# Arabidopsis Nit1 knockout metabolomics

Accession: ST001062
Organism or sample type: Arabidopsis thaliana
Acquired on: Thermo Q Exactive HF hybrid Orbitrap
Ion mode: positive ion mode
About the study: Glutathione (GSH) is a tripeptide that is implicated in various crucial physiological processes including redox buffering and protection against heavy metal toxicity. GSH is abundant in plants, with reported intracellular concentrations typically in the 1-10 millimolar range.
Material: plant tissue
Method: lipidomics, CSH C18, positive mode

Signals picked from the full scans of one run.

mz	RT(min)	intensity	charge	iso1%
433.332	4.02	1.4e6	-	-
429.373	4.02	1.0e6	-	-
919.558	4.02	9.5e5	1	66
1079.596	4.02	8.0e5	1	41
212.632	4.02	6.4e5	-	-
788.588	4.02	6.0e5	-	-
885.553	4.02	5.8e5	-	-
143.368	4.02	3.6e5	-	-
611.468	4.02	3.3e5	-	-
184.120	4.02	2.3e6	-	-
907.522	4.02	2.3e6	1	80
184.125	4.02	1.5e6	-	-
413.378	4.02	1.2e6	-	-
596.477	4.02	1.1e6	-	-
184.370	4.02	9.2e5	-	-
923.517	4.02	7.5e5	-	-
184.376	4.02	5.5e5	-	-
784.550	4.03	3.8e6	1	55
750.507	4.03	2.5e6	1	43
392.778	4.03	1.8e6	2	38
942.615	4.03	1.3e6	1	64
772.549	4.03	9.2e5	-	-
844.570	4.03	7.8e5	1	62
876.561	4.04	2.9e6	1	54
599.504	4.04	2.6e6	1	40
859.534	4.04	1.3e6	-	-
758.474	4.04	1.1e6	1	29
816.540	4.04	1.1e6	-	-
855.500	4.04	9.7e5	1	49
802.597	4.04	8.1e5	1	42
762.553	4.04	5.7e5	-	-
763.557	4.04	4.6e5	-	-
583.415	4.04	4.4e5	-	-
807.546	4.04	3.6e5	-	-
392.288	4.05	1.7e6	-	-
780.516	4.05	6.6e5	-	-
947.572	4.05	4.8e5	1	55
786.507	4.05	4.3e5	-	-
228.105	4.05	4.2e5	-	-
359.316	4.05	4.2e5	-	-
